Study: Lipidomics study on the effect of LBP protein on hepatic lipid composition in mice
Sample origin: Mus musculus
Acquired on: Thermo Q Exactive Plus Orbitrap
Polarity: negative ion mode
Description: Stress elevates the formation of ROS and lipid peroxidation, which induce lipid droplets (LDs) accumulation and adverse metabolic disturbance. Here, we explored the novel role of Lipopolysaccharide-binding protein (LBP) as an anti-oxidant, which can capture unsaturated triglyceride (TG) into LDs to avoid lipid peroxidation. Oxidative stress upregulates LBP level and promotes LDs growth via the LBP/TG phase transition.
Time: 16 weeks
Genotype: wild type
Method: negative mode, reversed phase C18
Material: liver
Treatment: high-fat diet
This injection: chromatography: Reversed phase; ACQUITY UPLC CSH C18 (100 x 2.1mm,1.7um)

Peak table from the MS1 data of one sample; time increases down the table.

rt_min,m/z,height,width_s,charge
9.81,968.4806,4.0e5,7,1
9.81,1452.8500,2.9e5,7,1
9.81,981.5649,2.4e5,6,-
9.81,906.5801,2.1e5,6,1
9.81,822.4774,1.9e5,7,1
9.81,1036.4675,1.7e5,8,1
9.81,962.4638,1.6e5,7,-
9.81,910.4470,1.5e5,7,1
9.81,895.4790,1.4e5,6,-
9.81,890.4644,1.2e5,7,-
9.81,1030.4498,1.2e5,7,-
9.81,203.0583,1.1e5,32,-
9.81,247.8079,9.3e4,14,-
9.81,1104.4524,8.8e4,6,-
9.81,1208.7644,8.8e4,6,-
9.81,958.4512,6.6e4,7,-
9.81,746.4806,4.6e4,6,-
9.83,491.3559,2.7e5,58,-
9.83,1023.5337,2.5e5,8,-
9.83,952.5429,1.9e5,6,-
9.83,598.5017,1.5e5,5,-
9.83,387.1119,1.2e5,49,-
9.83,459.3238,1.2e5,52,-
9.83,687.4927,7.2e4,6,-
9.83,214.1431,5.3e4,26,-
9.86,1092.5035,2.1e5,8,-
9.86,215.0175,1.3e5,37,-
9.86,1091.5186,8.9e4,5,-
9.86,346.0157,6.0e4,27,-
9.88,219.8974,3.4e5,7,-
9.88,1076.5310,3.2e5,8,1
9.88,930.5490,2.9e5,8,1
9.88,219.6534,2.8e5,7,-
9.88,895.5765,2.0e5,8,-
9.88,992.5670,1.9e5,7,1
9.88,960.4938,1.8e5,7,-
9.88,1144.5180,1.5e5,10,-
9.88,219.9042,1.4e5,7,-
9.88,1065.5189,9.6e4,8,-
9.88,1069.5126,6.8e4,7,-
9.88,273.1324,6.1e4,14,-
9.88,281.1738,6.1e4,24,-
9.88,309.1687,4.9e4,22,-
9.88,262.1359,4.7e4,19,-
9.90,1714.1793,3.6e5,6,-
9.90,936.5451,3.6e5,8,1
9.90,1024.5181,3.0e5,8,1
9.90,962.5469,2.3e5,8,1
9.90,871.5571,2.0e5,7,-
9.90,1780.1591,2.0e5,6,-
9.90,1004.5334,1.6e5,11,1
9.90,1030.5354,1.6e5,7,1
9.90,998.5338,1.5e5,7,-
9.90,1160.4910,1.3e5,8,-
9.90,221.1528,1.1e5,10,-
9.90,1060.5555,9.4e4,8,-
9.90,213.0133,8.0e4,40,-
9.90,236.6441,7.3e4,7,-
9.90,297.2048,6.9e4,25,-
9.90,293.2103,6.3e4,32,-
9.90,289.8833,5.9e4,25,-
9.90,316.0340,5.8e4,18,-
9.90,467.2394,5.7e4,29,-
9.92,230.9539,2.5e5,40,-
9.92,1150.5349,2.1e5,10,1
9.92,1093.5083,1.1e5,8,1
9.92,492.3587,9.3e4,33,-
9.92,1021.5230,9.1e4,16,-
9.92,269.1739,8.4e4,32,-
9.92,513.3398,7.1e4,30,-
9.92,296.2291,5.6e4,26,-
9.95,858.5225,4.0e5,7,1
9.95,842.5869,2.4e5,8,-
9.95,210.9477,1.8e5,44,-
9.95,505.3292,1.0e5,51,1
9.95,1145.5211,9.9e4,7,-
9.95,1212.5034,9.7e4,8,-
9.95,1072.5183,8.6e4,10,-
9.95,700.4773,7.3e4,28,-
9.95,299.1843,5.9e4,21,-
9.95,460.3272,5.5e4,29,-
9.97,888.4936,4.0e5,4,-
9.97,902.5095,3.1e5,7,1
9.97,310.9286,2.4e5,12,-
9.97,788.5766,1.6e5,6,-
9.97,970.4957,1.5e5,7,-
9.97,780.4677,1.3e5,6,-
9.97,294.9512,8.0e4,11,-
9.97,233.9284,5.0e4,8,-
9.99,318.7350,3.7e5,7,-
9.99,316.9456,3.7e5,11,-
9.99,446.9030,1.9e5,10,-
9.99,452.9197,1.9e5,8,-
9.99,884.4982,1.7e5,7,1
9.99,520.9069,1.3e5,8,-
9.99,304.9119,1.2e5,10,-
9.99,247.8078,1.2e5,8,-
9.99,514.8898,1.1e5,8,-
9.99,462.8756,1.0e5,8,-
9.99,254.9149,1.0e5,8,-
9.99,362.9383,9.7e4,11,-
9.99,211.8808,9.1e4,6,-
9.99,435.8912,7.8e4,7,-
9.99,388.8717,7.2e4,8,-
9.99,306.9170,7.1e4,10,-
9.99,322.9018,6.5e4,6,-
9.99,374.9041,5.5e4,7,-
10.02,860.5366,2.7e5,8,1
10.02,928.5238,1.4e5,10,1
10.02,299.9168,1.1e5,10,-
10.02,862.5568,9.1e4,7,-
10.02,439.8851,6.0e4,8,-
10.02,440.8852,5.7e4,6,-
10.02,371.8985,5.6e4,10,-
10.02,372.8988,5.1e4,7,-
10.04,1026.2483,3.1e5,5,-
10.04,1025.2475,2.8e5,5,-
10.04,1050.5047,2.4e5,7,-
10.04,972.4888,1.3e5,5,-
10.04,920.4866,1.1e5,8,-
10.04,1118.4919,9.6e4,5,-
10.04,456.8584,7.3e4,10,-
10.04,271.0053,6.0e4,7,-
10.06,908.5129,3.6e5,5,1
10.06,836.5110,3.3e5,5,-
10.06,976.5007,3.1e5,5,-
10.06,924.4839,2.6e5,5,-
10.06,992.4723,2.2e5,5,1
10.06,830.5203,2.1e5,5,-
10.06,1512.1113,2.0e5,5,-
10.06,1044.4881,1.9e5,5,1
10.06,774.5401,1.7e5,8,1
10.06,306.9352,1.7e5,15,-
10.06,898.5059,1.2e5,5,-
10.06,892.5349,1.2e5,5,-
10.06,493.2386,1.0e5,37,-
10.06,894.5410,9.7e4,10,-
10.06,931.5115,8.9e4,7,-
10.06,335.8887,8.4e4,33,-
10.06,701.5094,6.8e4,5,-
10.06,255.1946,6.2e4,26,-
10.06,225.9581,5.3e4,8,-
10.08,911.5675,3.4e5,5,-
10.08,866.5840,1.3e5,5,-
10.08,751.5280,1.2e5,8,-
10.08,361.1610,1.0e5,23,-
10.08,298.9998,8.4e4,33,-
10.08,906.5456,7.5e4,7,-
10.08,819.5661,7.3e4,5,-
10.08,297.1685,6.8e4,22,-
10.08,299.2206,4.8e4,7,-
10.11,1003.5208,2.3e5,5,-
10.11,1018.4881,2.1e5,5,-
10.11,1538.1256,2.0e5,5,-
10.11,214.9958,1.7e5,62,-
10.11,1070.5028,1.5e5,7,-
10.13,856.5344,3.8e5,5,1
10.13,888.5311,3.0e5,5,1
10.13,886.4763,2.7e5,5,-
10.13,918.5492,2.4e5,5,1
10.13,221.0228,2.2e5,30,-
10.18,805.6629,4.0e5,6,-
10.18,928.5868,3.9e5,6,1
10.18,201.3994,3.6e5,7,-
10.18,750.5399,3.2e5,7,-
10.18,698.5091,2.4e5,7,-
10.20,1440.8462,3.0e5,8,1
10.20,1682.1453,2.8e5,6,1
10.20,257.1376,9.3e4,57,-
10.23,301.5463,3.8e5,5,-
10.23,213.9038,3.1e5,7,-
10.23,795.5677,2.6e5,8,-
10.23,343.2465,1.4e5,46,-
10.23,213.0749,1.2e5,18,-
10.23,202.0127,9.8e4,22,-
10.23,243.1220,9.8e4,24,-
10.23,255.1582,9.6e4,30,-
10.25,1732.1585,2.7e5,5,1
10.25,871.5762,2.0e5,8,-
10.27,1000.5162,3.9e5,8,1
10.27,1640.1739,2.5e5,5,-
10.27,906.5490,2.3e5,10,-
10.27,801.6079,2.3e5,7,-
10.27,938.5485,2.0e5,8,-
10.27,827.6231,1.4e5,8,-
10.29,926.5095,3.1e5,10,-
10.29,912.5450,3.0e5,6,-
10.29,1052.5317,2.4e5,8,1
10.29,1068.5030,1.5e5,6,-
10.29,948.5893,1.5e5,7,-
10.29,325.1998,1.3e5,18,-
10.29,827.5593,1.2e5,14,-
10.29,236.1035,9.2e4,14,-
10.29,861.5359,8.9e4,7,-
10.29,241.1427,8.1e4,15,-
10.32,1058.5485,4.3e5,7,1
10.32,940.5453,4.1e5,7,-
10.32,210.9477,1.7e5,14,-
10.32,226.9639,1.2e5,6,-
10.32,762.5036,1.1e5,8,-
